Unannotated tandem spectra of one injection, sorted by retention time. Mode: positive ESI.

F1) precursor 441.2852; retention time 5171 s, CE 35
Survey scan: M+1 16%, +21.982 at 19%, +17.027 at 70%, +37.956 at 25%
142.018  5.1
158.969  6.4
213.058  7.1
235.076  7.1
264.233  7.1
273.000  7.1
291.212  7.1
295.357  9.8
301.994  7.1
325.131  5.1
326.167  6.4
339.372  7.8
353.320  9.8
357.396  24.9
359.255  34.6
367.774  48.3
377.381  71.0
383.371  6.4
385.918  8.4
395.261  100.0
397.902  20.8
403.816  15.2
413.871  9.1
423.505  43.8
432.064  12.5

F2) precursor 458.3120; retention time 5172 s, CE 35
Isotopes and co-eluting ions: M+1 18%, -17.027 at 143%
131.982  9.1
284.116  12.5
291.327  9.9
297.234  13.3
307.166  6.6
326.011  11.7
341.343  10.8
345.720  28.4
351.091  10.8
359.254  70.0
371.010  13.3
374.446  23.1
376.445  10.8
377.243  81.9
386.352  12.4
395.183  100.0
412.138  20.9
424.306  13.2
427.065  8.2
430.420  8.2
439.698  12.5
440.432  27.4
449.283  8.2
450.525  13.3

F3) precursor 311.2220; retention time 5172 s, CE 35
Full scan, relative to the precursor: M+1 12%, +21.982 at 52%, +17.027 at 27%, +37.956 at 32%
110.878  3.6
128.983  2.8
138.866  1.1
142.948  2.8
169.021  2.3
179.046  1.2
197.128  2.3
237.220  1.3
251.173  1.3
253.127  2.3
257.163  1.8
265.264  2.3
275.247  14.5
279.213  1.9
283.163  5.8
289.724  2.6
293.184  100.0
296.297  1.3

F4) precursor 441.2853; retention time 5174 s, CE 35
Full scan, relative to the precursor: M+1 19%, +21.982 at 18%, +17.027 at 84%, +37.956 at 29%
134.894  8.4
225.005  6.1
243.009  7.8
301.109  5.3
359.221  27.0
367.853  56.3
378.245  5.9
381.324  10.3
383.239  12.1
395.308  100.0
397.043  10.2
398.034  5.3
399.227  9.1
422.252  26.9
423.321  63.3

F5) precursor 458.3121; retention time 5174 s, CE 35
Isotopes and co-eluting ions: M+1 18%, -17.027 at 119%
157.174  14.1
167.216  11.0
215.249  9.1
233.099  8.9
243.151  8.9
266.143  8.9
349.414  17.2
359.199  99.6
377.412  100.0
394.985  85.8
402.078  17.2
404.276  14.1
411.399  11.0
412.241  39.0
417.380  12.0
419.201  15.1
423.332  8.9
437.700  15.0
439.507  13.1
440.453  49.0
441.526  10.0

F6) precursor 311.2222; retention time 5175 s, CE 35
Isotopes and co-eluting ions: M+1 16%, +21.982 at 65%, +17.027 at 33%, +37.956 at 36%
96.878  1.2
108.956  1.3
110.920  3.2
124.934  1.2
128.963  4.6
142.916  2.4
179.206  1.5
197.063  3.3
199.158  1.1
209.137  2.2
237.212  1.2
239.016  1.2
247.206  2.5
249.189  1.7
251.144  2.3
253.233  3.7
255.041  1.1
265.174  5.3
269.321  1.5
275.173  17.1
283.279  2.4
290.015  1.0
293.277  100.0

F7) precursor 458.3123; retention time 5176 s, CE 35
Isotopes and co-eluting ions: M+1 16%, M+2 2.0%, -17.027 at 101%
206.897  30.6
214.948  30.1
227.223  19.6
246.984  10.2
265.225  8.9
284.336  11.5
290.119  23.1
291.170  11.4
294.906  16.1
357.286  17.2
359.406  100.0
377.360  67.1
395.311  47.3
409.261  16.1
412.168  36.4
416.352  14.9
417.831  13.7
423.274  12.5
430.460  12.5
439.216  92.5
440.541  19.6
448.858  30.0

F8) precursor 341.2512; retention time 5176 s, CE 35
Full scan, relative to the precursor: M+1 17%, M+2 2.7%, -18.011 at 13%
106.977  1.9
109.033  1.4
121.077  3.7
135.125  3.5
142.975  1.9
149.108  3.1
157.130  1.2
169.081  1.8
173.019  2.7
201.055  1.2
205.237  1.4
245.147  3.3
247.260  6.4
259.300  1.4
295.294  2.5
299.331  3.0
305.302  2.8
323.287  100.0

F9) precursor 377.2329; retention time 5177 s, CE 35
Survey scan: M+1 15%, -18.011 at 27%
123.031  1.8
133.148  2.3
135.012  3.3
157.100  1.8
159.141  2.1
161.102  3.9
169.172  3.7
183.143  2.7
186.955  2.0
195.241  2.8
200.923  2.3
212.995  5.5
215.194  3.9
231.106  8.5
237.216  3.4
243.195  2.0
245.176  7.2
247.144  15.6
248.111  3.3
249.167  2.8
265.265  2.1
273.263  7.0
281.253  5.7
287.327  7.1
299.203  4.6
313.349  6.2
317.321  12.3
319.351  2.6
323.313  13.4
327.063  2.3
333.247  2.7
341.343  38.3
349.409  2.3
359.262  100.0
360.129  2.4
364.902  4.2

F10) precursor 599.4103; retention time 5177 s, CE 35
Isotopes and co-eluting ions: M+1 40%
182.782  5.9
185.050  4.5
199.157  4.5
221.068  59.9
233.171  17.2
239.138  6.7
273.328  13.2
289.165  7.3
299.218  10.9
323.217  4.5
339.234  5.1
345.214  12.7
346.908  5.1
359.251  14.4
361.386  10.5
363.398  10.1
377.244  7.4
391.290  22.0
401.355  14.0
405.499  17.1
411.735  6.9
415.196  5.1
427.301  16.5
441.379  6.4
443.289  7.1
445.694  5.4
455.289  5.6
488.994  4.6
507.484  81.2
513.019  5.8
515.821  5.1
541.381  9.1
543.521  7.7
553.160  5.1
563.778  6.9
581.443  100.0

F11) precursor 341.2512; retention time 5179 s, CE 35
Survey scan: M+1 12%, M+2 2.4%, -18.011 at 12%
107.100  1.0
109.114  1.6
120.977  3.3
135.015  4.4
142.987  1.7
146.990  1.1
149.090  1.9
156.998  1.1
159.035  1.2
165.156  1.1
168.939  1.3
173.054  3.1
187.131  2.1
197.125  1.2
210.972  1.3
231.131  1.5
245.233  3.1
247.293  8.1
259.206  1.4
295.263  3.1
299.223  3.5
305.213  5.2
313.343  3.3
323.269  100.0

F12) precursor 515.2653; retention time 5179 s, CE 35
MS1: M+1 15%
146.907  18.5
183.094  23.3
275.064  13.7
277.112  18.5
293.208  15.3
308.247  16.9
323.381  34.2
341.341  48.6
350.371  10.6
367.140  17.0
384.282  23.2
385.235  100.0
400.310  21.7
423.218  24.9
425.693  29.6
457.433  29.7
459.345  20.1
461.029  18.5
472.855  40.3
479.449  19.9
487.319  21.7
492.293  24.8
498.507  30.6

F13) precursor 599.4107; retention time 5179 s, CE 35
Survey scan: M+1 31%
191.052  4.9
201.254  3.8
209.202  9.1
217.222  3.1
221.190  40.8
247.263  6.9
277.101  2.7
287.200  3.3
297.238  4.3
299.331  17.6
333.174  3.6
364.260  6.1
365.262  3.1
373.413  6.8
391.198  20.7
395.160  5.5
405.281  3.5
406.175  2.9
423.275  3.6
427.276  10.0
428.250  7.9
441.389  10.1
453.651  2.7
479.583  4.2
493.513  7.3
496.416  2.7
505.474  2.9
507.432  100.0
525.364  4.7
543.741  3.3
545.572  4.9
553.514  2.7
563.498  3.6
564.259  3.8
581.461  74.4
582.488  3.7

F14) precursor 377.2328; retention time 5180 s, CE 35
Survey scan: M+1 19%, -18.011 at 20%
119.047  2.3
144.939  4.3
156.034  2.4
158.977  5.7
161.053  2.3
162.019  2.6
162.944  2.4
165.177  1.9
171.080  5.3
173.031  6.1
195.248  2.9
197.144  3.1
205.115  5.3
212.963  3.2
215.267  5.2
219.102  5.3
227.094  7.0
235.197  2.3
241.074  4.0
245.290  3.6
247.271  10.4
253.095  2.3
257.057  3.1
259.242  2.0
273.114  5.3
285.332  2.4
287.297  7.1
299.348  3.0
307.112  4.5
313.270  7.5
315.212  3.3
317.344  18.8
323.211  16.7
331.082  4.1
341.317  43.1
359.288  100.0

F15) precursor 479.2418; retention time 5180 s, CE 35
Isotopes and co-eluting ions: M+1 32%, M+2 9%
289.122  45.4
308.146  16.4
309.316  23.9
331.250  12.2
335.665  44.0
337.222  13.5
353.052  14.9
365.414  16.4
374.675  25.7
375.423  17.7
393.352  12.2
419.449  63.3
421.038  16.2
433.722  15.0
443.503  19.2
460.817  87.3
461.562  100.0
462.494  26.2

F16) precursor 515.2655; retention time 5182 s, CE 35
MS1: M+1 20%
225.269  7.1
231.049  14.4
241.057  15.3
247.187  7.9
265.263  11.2
284.908  11.2
337.351  7.1
385.300  100.0
413.243  7.9
423.386  12.7
427.403  9.5
433.202  16.9
441.326  30.9
443.184  12.8
468.689  6.3
479.455  12.0
482.106  10.3
483.534  7.1
496.571  12.2
497.534  84.5
505.813  12.0

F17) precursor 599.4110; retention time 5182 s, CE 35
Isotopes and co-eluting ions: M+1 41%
171.202  3.2
203.227  5.2
221.122  22.2
227.128  6.1
233.295  3.0
247.229  8.9
281.167  3.9
283.301  2.8
291.006  3.3
293.071  4.8
299.259  8.5
301.189  3.1
312.143  3.2
325.244  2.8
329.409  7.2
347.181  6.3
365.312  7.1
373.396  7.9
377.326  10.5
379.416  4.2
383.317  3.6
397.379  5.0
401.391  5.9
405.444  5.0
418.846  5.4
441.344  7.1
483.501  2.8
491.485  3.9
498.351  3.3
507.503  100.0
510.237  4.2
525.417  5.7
563.396  16.5
567.118  3.1
571.495  6.7
581.480  71.2

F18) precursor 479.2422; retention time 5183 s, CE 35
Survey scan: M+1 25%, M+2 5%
193.245  15.1
235.203  9.7
244.205  10.4
252.307  6.6
271.312  12.0
279.279  12.0
311.224  8.9
321.235  7.4
329.090  8.9
334.257  11.3
357.136  8.9
372.393  7.4
373.035  7.4
378.918  13.6
401.473  9.7
415.387  11.1
419.438  16.5
421.427  7.4
433.367  19.4
435.974  12.8
443.351  9.7
444.147  10.6
445.476  12.7
447.092  7.4
461.405  100.0

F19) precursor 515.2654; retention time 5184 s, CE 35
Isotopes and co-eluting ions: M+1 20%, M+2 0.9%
144.893  7.5
163.088  9.1
177.108  7.5
242.786  16.7
247.311  12.2
307.230  7.8
323.132  6.7
343.411  9.1
353.422  10.6
375.424  7.5
384.420  18.9
385.328  100.0
405.179  11.4
420.401  8.3
429.055  20.5
430.207  10.6
431.365  9.8
453.214  13.7
468.811  7.5
471.280  20.7
483.412  10.0
492.354  22.7
495.172  14.6
496.500  28.1
497.460  90.6
500.455  9.8

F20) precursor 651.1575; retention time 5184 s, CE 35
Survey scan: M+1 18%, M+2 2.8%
271.079  100.0
373.303  1.0
403.116  1.1
433.169  4.5
475.246  3.5
519.180  60.9
565.152  5.6
632.328  2.2
633.107  2.7

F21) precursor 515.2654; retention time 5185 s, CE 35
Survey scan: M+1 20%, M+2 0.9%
195.001  26.8
227.270  30.7
253.025  18.1
271.292  22.3
330.046  34.9
340.275  24.4
365.017  24.6
382.970  28.5
385.091  26.6
386.231  85.5
405.491  32.9
413.273  22.4
420.205  37.0
429.318  20.2
456.411  16.0
471.029  100.0
471.981  22.7
475.078  34.9
480.332  24.4
486.250  61.6
487.279  22.3
488.437  20.2
498.451  53.0
499.254  20.2
507.398  20.6

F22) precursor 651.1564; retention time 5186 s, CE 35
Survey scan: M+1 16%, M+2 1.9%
271.069  100.0
403.365  1.9
433.199  6.4
475.166  4.2
501.256  2.9
519.134  68.6
565.224  7.2
607.224  1.7
632.816  3.6
633.535  3.8

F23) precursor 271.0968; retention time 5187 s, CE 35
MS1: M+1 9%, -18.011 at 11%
202.985  100.0

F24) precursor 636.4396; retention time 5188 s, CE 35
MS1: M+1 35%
197.223  4.6
209.160  4.9
218.061  6.2
225.066  19.0
239.117  9.2
285.156  12.4
287.342  7.6
300.277  6.6
303.139  4.6
315.368  8.8
350.385  9.8
351.280  4.9
370.110  5.6
376.384  7.2
383.357  5.9
387.350  9.6
445.443  6.3
458.503  5.6
472.380  8.2
490.349  17.9
494.390  6.3
507.376  5.6
508.386  6.9
538.394  14.9
541.662  7.6
549.495  5.6
567.496  9.1
572.467  6.2
582.268  26.9
582.998  9.0
589.845  11.4
590.460  5.9
591.736  4.3
599.685  4.6
600.519  100.0
618.295  81.3

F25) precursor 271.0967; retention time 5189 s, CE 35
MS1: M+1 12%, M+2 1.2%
202.962  100.0

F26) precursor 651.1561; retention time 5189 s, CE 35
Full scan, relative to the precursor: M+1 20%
271.110  100.0
403.209  3.4
433.194  5.1
475.086  4.2
519.245  66.5
565.157  6.0
607.252  1.9

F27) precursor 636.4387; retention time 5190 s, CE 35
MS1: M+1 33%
187.195  3.6
207.256  3.4
209.018  8.8
220.822  8.3
225.211  6.8
234.058  10.5
245.301  5.7
279.321  6.1
284.863  11.9
289.354  6.6
291.319  4.8
297.224  6.0
298.374  9.6
310.875  5.0
322.272  3.9
325.393  5.5
340.250  5.4
355.281  5.3
367.305  9.6
396.441  3.7
416.431  3.4
432.513  11.7
465.257  4.0
490.239  8.2
549.481  7.3
551.560  5.1
574.377  4.8
577.247  5.6
582.488  13.8
595.171  4.2
599.825  16.9
600.483  87.5
601.953  6.9
614.749  15.6
618.410  100.0
619.749  7.0

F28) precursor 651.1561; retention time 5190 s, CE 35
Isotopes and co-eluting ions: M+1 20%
271.067  100.0
272.151  39.6
313.331  1.4
403.276  3.4
404.266  1.9
433.190  3.9
434.108  3.1
475.394  2.3
476.139  2.7
501.204  1.1
519.129  54.8
520.140  42.8
565.043  4.3
566.275  5.5
633.588  5.2
634.605  1.9

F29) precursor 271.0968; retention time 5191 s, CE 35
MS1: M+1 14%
202.969  100.0

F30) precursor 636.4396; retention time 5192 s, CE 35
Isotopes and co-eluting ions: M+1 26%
196.977  7.1
221.172  15.5
225.074  24.2
233.244  8.0
247.163  5.2
259.103  5.5
267.225  4.4
285.179  10.8
286.302  10.3
287.204  17.5
324.674  4.8
340.248  5.7
365.308  5.3
367.356  5.4
389.205  6.2
390.270  4.4
409.231  6.0
420.336  5.5
432.435  12.2
457.432  5.4
462.448  7.6
477.879  4.8
488.505  4.6
490.432  8.3
500.752  5.8
508.255  12.6
564.409  12.4
568.210  5.8
569.823  8.6
572.358  6.0
582.637  10.5
591.669  5.0
592.426  5.3
600.423  100.0
605.635  5.1
618.289  76.4

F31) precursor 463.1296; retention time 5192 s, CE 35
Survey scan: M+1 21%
187.134  14.5
203.244  10.0
203.961  10.8
233.278  9.9
265.311  12.7
267.141  22.5
291.297  9.9
294.166  9.0
300.954  27.4
328.308  22.5
347.405  8.9
356.922  17.2
379.324  9.9
394.217  70.6
394.888  10.2
417.474  25.6
419.372  24.5
428.149  100.0
429.061  84.7
445.328  87.9

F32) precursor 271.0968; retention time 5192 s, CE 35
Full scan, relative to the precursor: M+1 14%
202.988  83.0
203.995  100.0
251.075  1.1
253.117  1.2

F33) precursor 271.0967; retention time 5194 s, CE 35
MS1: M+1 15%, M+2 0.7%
202.979  90.2
203.992  100.0
251.077  1.3
254.147  1.5

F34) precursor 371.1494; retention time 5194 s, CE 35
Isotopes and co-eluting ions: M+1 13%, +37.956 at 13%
176.956  1.0
287.162  11.1
303.137  100.0
310.719  1.1
330.073  7.7
352.387  6.8
353.392  9.6
355.292  1.5

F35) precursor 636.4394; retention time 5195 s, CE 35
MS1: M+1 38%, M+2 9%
225.203  22.7
273.066  8.0
286.169  8.0
294.951  9.2
298.921  16.5
301.200  70.4
311.262  16.8
314.322  8.0
317.206  11.2
343.139  8.6
367.270  12.5
387.225  11.5
435.452  7.9
447.536  17.2
451.246  7.4
458.300  13.8
459.369  12.0
501.760  7.4
502.381  66.8
520.598  17.7
539.621  19.5
543.507  12.2
557.768  8.0
561.463  9.8
569.100  51.7
576.833  8.7
577.892  10.9
579.615  10.9
596.128  11.2
600.552  18.8
601.408  100.0
604.749  8.0
618.731  68.8
619.515  67.8
620.201  23.5
627.903  9.1

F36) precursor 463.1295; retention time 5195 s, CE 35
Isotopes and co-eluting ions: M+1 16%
161.059  7.2
168.959  6.1
191.213  6.1
203.171  6.6
204.065  5.1
257.299  7.2
283.142  6.6
293.756  8.8
315.393  17.0
324.198  11.4
325.139  11.3
327.172  11.4
333.375  5.1
347.146  6.2
363.362  6.1
371.198  4.5
374.166  7.7
405.135  12.5
417.314  37.1
428.200  59.1
428.841  100.0
435.152  13.3
439.268  6.1
444.421  22.6
445.433  52.3
446.271  8.2
454.231  16.1

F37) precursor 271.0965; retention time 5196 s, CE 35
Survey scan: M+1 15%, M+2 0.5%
202.985  100.0
204.001  83.8
215.078  2.5
216.108  1.2
253.146  1.4
254.170  1.6

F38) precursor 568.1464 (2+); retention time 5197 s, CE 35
203.017  23.3
271.053  11.9
272.029  1.4
330.905  29.2
364.956  32.4
398.413  19.3
399.025  36.5
399.698  1.3
407.297  1.3
419.237  1.6
432.858  100.0
499.336  4.1
500.007  4.4
521.161  1.0
524.727  1.1
533.403  20.7
534.023  37.6
549.306  3.8
550.436  1.7
661.171  1.6
728.103  4.0
729.100  9.2
794.732  1.7
795.929  20.0
797.047  37.5
798.045  1.5

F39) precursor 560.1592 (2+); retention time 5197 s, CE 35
203.058  4.7
271.046  3.1
323.118  6.8
323.776  1.1
331.520  2.3
357.017  9.2
357.618  1.6
365.779  2.6
366.430  1.1
390.982  17.0
391.694  2.3
399.577  4.3
424.972  22.1
425.817  1.3
433.490  1.7
434.227  2.5
457.973  3.3
492.048  23.7
492.701  3.0
519.132  1.1
526.096  100.0
541.494  3.6
542.417  2.0
713.002  3.3
781.016  6.9
782.062  1.2

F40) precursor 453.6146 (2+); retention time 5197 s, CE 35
201.890  2.8
223.408  4.8
227.223  6.9
283.155  1.7
295.591  2.6
311.141  2.6
318.131  2.6
325.570  3.7
326.915  2.4
331.284  3.2
333.320  4.1
337.303  5.7
339.080  6.1
345.376  2.1
353.167  1.5
355.558  3.2
359.395  2.6
369.504  3.0
385.043  3.5
391.769  3.2
395.455  5.0
409.880  6.2
411.949  100.0
419.120  5.5
423.353  5.0
429.869  16.8
435.386  13.1
438.028  3.3
444.242  2.1

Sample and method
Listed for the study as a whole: Petroselinum crispum, blank sample
Mass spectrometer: LTQ-FT (Thermo Fisher Scientific)
Sample: organism: Petroselinum crispum; tissue: shoot; treatment: cultivation shelf grown
Dataset: LC-MS analysis of parsley
